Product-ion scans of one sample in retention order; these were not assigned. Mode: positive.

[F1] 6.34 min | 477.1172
strong (>30%): 163.0387
medium (5-30%): 135.0423 164.0438 181.0500 307.0767 317.0681 325.0910
weak (<5%): 97.0294 153.0586 326.0912

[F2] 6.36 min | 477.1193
strong (>30%): 163.0392
medium (5-30%): 153.0543 164.0417 317.0687 325.0950
weak (<5%): 85.0280 97.0293 163.1004 181.0470 307.0808

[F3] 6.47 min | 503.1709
strong (>30%): 137.0606 175.0768
medium (5-30%): 85.0297 161.0563 163.0744 199.0796 253.1769 279.1025 311.1311 323.1210

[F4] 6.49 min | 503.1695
strong (>30%): 137.0610 175.0773 311.1269 323.1261
medium (5-30%): 85.0269 253.1745 279.0956 291.0994 312.1313 324.1281

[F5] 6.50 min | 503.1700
strong (>30%): 137.0593 175.0737 311.1273
medium (5-30%): 85.0294 161.0583 176.0790 251.1048 279.1097 291.0988 323.1286

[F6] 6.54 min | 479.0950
strong (>30%): 317.0644
medium (5-30%): 85.0297 97.0250 163.0368 165.1003 317.1967 318.0689 318.1056
weak (<5%): 109.0315

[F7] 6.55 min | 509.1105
strong (>30%): 347.0767
medium (5-30%): 85.0274 348.0822 349.0674
weak (<5%): 254.1725

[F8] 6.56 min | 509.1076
strong (>30%): 347.0782
medium (5-30%): 69.0303 85.0281 348.0847
weak (<5%): 145.0581 249.2462 287.0702 315.9049 349.0759 349.1756

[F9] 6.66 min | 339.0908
strong (>30%): 145.0288 177.0547
medium (5-30%): 97.0280 149.0658 178.0594
weak (<5%): 81.0310 122.0787 179.0944

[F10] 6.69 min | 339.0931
strong (>30%): 177.0543
medium (5-30%): 85.0293 97.0315 106.0471 117.0313 145.0297 159.1179 178.0556 195.0583 247.1442

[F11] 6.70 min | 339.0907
strong (>30%): 145.0284 177.0569
medium (5-30%): 97.0270 117.0398 142.1146 178.0631
weak (<5%): 81.0815

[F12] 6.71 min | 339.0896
strong (>30%): 177.0555
medium (5-30%): 101.0224 117.0323 145.0278 178.0572
weak (<5%): 69.0683 223.1036 278.7960 302.1476

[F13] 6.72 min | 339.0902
strong (>30%): 145.0275 177.0550
medium (5-30%): 97.0314 117.0332 146.0282 178.0578
weak (<5%): 63.0288 81.0290 127.0545 163.0572

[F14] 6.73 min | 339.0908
strong (>30%): 177.0558
medium (5-30%): 69.0337 97.0256 145.0302 178.0545
weak (<5%): 78.0460 83.0885 117.0310 146.0423 211.1350

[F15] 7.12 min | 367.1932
strong (>30%): 203.0713 221.0831 313.1743 331.1909
medium (5-30%): 204.0780 207.0645 229.0808 243.0972 257.1102 314.1823

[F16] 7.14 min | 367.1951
strong (>30%): 203.0713 221.0813 313.1797 331.1908
medium (5-30%): 163.0400 189.0553 201.0519 204.0746 207.0671 257.1151

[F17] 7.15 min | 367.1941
strong (>30%): 203.0693 221.0805 313.1824 331.1871
medium (5-30%): 201.0510 207.0655 217.0890 229.0894 243.0990 332.1915

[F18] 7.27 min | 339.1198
strong (>30%): 189.0565 207.0659 267.1013 285.1117 303.1196 321.1334
medium (5-30%): 243.1013 257.1176 304.1243 322.1349

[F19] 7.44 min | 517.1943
strong (>30%): 203.1416 355.1582 356.1595
medium (5-30%): 85.0283 156.1025 215.1477 233.1567 269.1734 337.1451 338.1579

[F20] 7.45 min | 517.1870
strong (>30%): 337.1476 355.1563
medium (5-30%): 85.0253 137.0501 203.1420 215.1415 233.1582 269.1767 338.1467 356.1594

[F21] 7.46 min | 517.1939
strong (>30%): 355.1550
medium (5-30%): 127.0397 145.0466 203.1462 233.1528 269.1713 337.1472 356.1588 357.1597
weak (<5%): 338.1517

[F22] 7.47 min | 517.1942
strong (>30%): 337.1432 355.1548
medium (5-30%): 170.1089 203.1457 215.1428 233.1526 269.1751 338.1454 356.1590 357.1508

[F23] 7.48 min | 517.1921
strong (>30%): 355.1545 356.1631
medium (5-30%): 203.1445 215.1550 233.1577 269.1697 337.1457 338.1486 357.1606
weak (<5%): 85.0319

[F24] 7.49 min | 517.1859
strong (>30%): 203.1435 337.1478 355.1568
medium (5-30%): 215.1394 217.1675 233.1500 234.1544 269.1766 356.1654 357.1544

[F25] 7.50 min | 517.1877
strong (>30%): 355.1560
medium (5-30%): 203.1469 204.1398 215.1424 233.1535 269.1823 337.1449 356.1577
weak (<5%): 145.0615 357.1547

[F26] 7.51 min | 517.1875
strong (>30%): 203.1431 355.1578
medium (5-30%): 215.1396 217.1621 233.1490 269.1761 337.1434 338.1421 356.1648
weak (<5%): 357.1539

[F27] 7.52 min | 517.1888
strong (>30%): 355.1569
medium (5-30%): 85.0280 203.1437 215.1428 233.1492 337.1588 356.1596 357.1601
weak (<5%): 204.1432 217.1522

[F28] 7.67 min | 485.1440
strong (>30%): 177.0548
medium (5-30%): 69.0266 71.0537 85.0301 129.0533 135.1224 145.0558 178.0672 219.1762 339.1108

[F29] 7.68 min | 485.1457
strong (>30%): 71.0492 85.0284 177.0571
medium (5-30%): 129.0560 145.0461 147.0659 178.0620 195.0574 219.1739 339.1079

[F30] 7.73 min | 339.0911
strong (>30%): 177.0560
medium (5-30%): 85.0287 97.0289 145.0310 146.0311 149.0608 178.0592
weak (<5%): 120.0824 171.1171 231.1243

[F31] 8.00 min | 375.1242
strong (>30%): 187.0725 283.0605 339.1220
medium (5-30%): 215.0340 229.0474 257.0441 271.0598 284.0603 301.0679 340.1332

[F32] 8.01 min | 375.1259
strong (>30%): 187.0740 257.0436 283.0603 339.1263
medium (5-30%): 215.0362 229.0518 271.0534 284.0622 301.0683 340.1284

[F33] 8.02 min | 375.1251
strong (>30%): 187.0759 283.0605 339.1241
medium (5-30%): 215.0346 229.0480 257.0435 271.0568 284.0610 340.1248 357.1263

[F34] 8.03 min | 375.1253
strong (>30%): 187.0766 257.0451 283.0584 339.1219
medium (5-30%): 215.0329 229.0491 271.0672 284.0640 340.1261 357.1375

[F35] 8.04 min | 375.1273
strong (>30%): 187.0758 257.0434 283.0587 339.1224
medium (5-30%): 69.0698 215.0340 229.0504 301.0692 340.1262 357.1346

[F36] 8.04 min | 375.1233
strong (>30%): 187.0743 229.0481 257.0475 283.0610 339.1241
medium (5-30%): 215.0386 269.0434 271.0627 284.0620 340.1274

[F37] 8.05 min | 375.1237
strong (>30%): 187.0737 229.0500 257.0451 283.0618 339.1221
medium (5-30%): 215.0353 271.0589 301.0740 340.1274 357.1243

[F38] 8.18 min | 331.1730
strong (>30%): 191.1069
medium (5-30%): 145.1024 161.1161 171.0784 173.1003 192.1087 229.1222 243.0997 285.1818
weak (<5%): 187.0805

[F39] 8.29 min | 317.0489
strong (>30%): 302.0415
medium (5-30%): 303.0398
weak (<5%): 175.1120 187.1048 191.1042 274.0457 302.2194

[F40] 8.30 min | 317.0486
strong (>30%): 302.0415
medium (5-30%): 303.0427
weak (<5%): 168.0098 272.1845 275.1211 304.0566

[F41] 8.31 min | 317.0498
strong (>30%): 302.0396
medium (5-30%): 303.0448
weak (<5%): 168.0037

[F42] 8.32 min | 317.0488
strong (>30%): 302.0418
medium (5-30%): 303.0451
weak (<5%): 168.0027 304.0405

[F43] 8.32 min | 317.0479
strong (>30%): 302.0428
medium (5-30%): 303.0429
weak (<5%): 168.0039 304.0464

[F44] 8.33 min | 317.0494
strong (>30%): 302.0412
medium (5-30%): 303.0440
weak (<5%): 168.0045 304.0492

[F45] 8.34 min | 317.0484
strong (>30%): 302.0412
medium (5-30%): 168.0041 303.0481
weak (<5%): 304.0414

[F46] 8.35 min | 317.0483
strong (>30%): 302.0408
medium (5-30%): 303.0449
weak (<5%): 168.0068

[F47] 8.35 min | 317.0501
strong (>30%): 302.0420
medium (5-30%): 303.0435
weak (<5%): 168.0085

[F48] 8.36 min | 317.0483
strong (>30%): 302.0418
medium (5-30%): 303.0456
weak (<5%): 168.0070 304.0441

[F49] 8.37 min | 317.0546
strong (>30%): 302.0420
medium (5-30%): 303.0448
weak (<5%): 168.0031 304.0432

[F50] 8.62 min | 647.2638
strong (>30%): 237.1834
medium (5-30%): 238.1886 485.2353 486.2292
weak (<5%): 105.0606 145.0362 219.1904 239.1932 453.3128 487.2500

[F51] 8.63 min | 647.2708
strong (>30%): 237.1854
medium (5-30%): 238.1854 485.2397 486.2332
weak (<5%): 145.0466 161.1362 283.1098 374.1746 424.3347 487.2515

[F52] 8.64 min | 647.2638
strong (>30%): 237.1838
medium (5-30%): 238.1885 485.2343 486.2346
weak (<5%): 85.0343 163.0508 205.1845 454.3278

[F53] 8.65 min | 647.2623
strong (>30%): 237.1835
medium (5-30%): 238.1886 485.2363
weak (<5%): 177.2055 428.9434 453.3318 486.2398

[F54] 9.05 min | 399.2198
strong (>30%): 237.1867
medium (5-30%): 85.0289 110.0581 141.0896 145.0553 161.1349 189.1599 201.1528 219.1702 238.1872

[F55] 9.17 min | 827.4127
strong (>30%): 453.3323 454.3372
medium (5-30%): 163.0560 203.1796 407.3258 435.3390 471.3554 472.3285 489.3542 630.3742

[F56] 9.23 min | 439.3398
strong (>30%): 95.0856 189.1645 191.1804 203.1783 205.1932 249.1839
medium (5-30%): 109.0986 123.1163 149.1332 204.1814

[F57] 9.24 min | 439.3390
strong (>30%): 109.1006 149.1288 189.1634 191.1773 203.1797 205.1918
medium (5-30%): 95.0864 121.1021 135.1152 249.1802

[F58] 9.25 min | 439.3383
strong (>30%): 189.1625 191.1807 203.1804 205.1929
medium (5-30%): 95.0854 123.1159 135.1158 149.1330 201.1659 249.1873

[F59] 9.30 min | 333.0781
strong (>30%): 177.0564 183.0298
medium (5-30%): 145.0315 168.0039 184.0366 197.0436
weak (<5%): 129.0813 160.0735 178.0545 314.1425

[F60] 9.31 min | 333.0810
strong (>30%): 177.0557 183.0293
medium (5-30%): 129.0678 145.0306 150.0591 168.0047 178.0582 184.0319
weak (<5%): 169.0033 197.0396

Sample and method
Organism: Eremophila complanata
Mass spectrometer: micrOTOF-Q II
This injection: material: leaf extract; setting: eremean; phylogenetic clade: h14
Title: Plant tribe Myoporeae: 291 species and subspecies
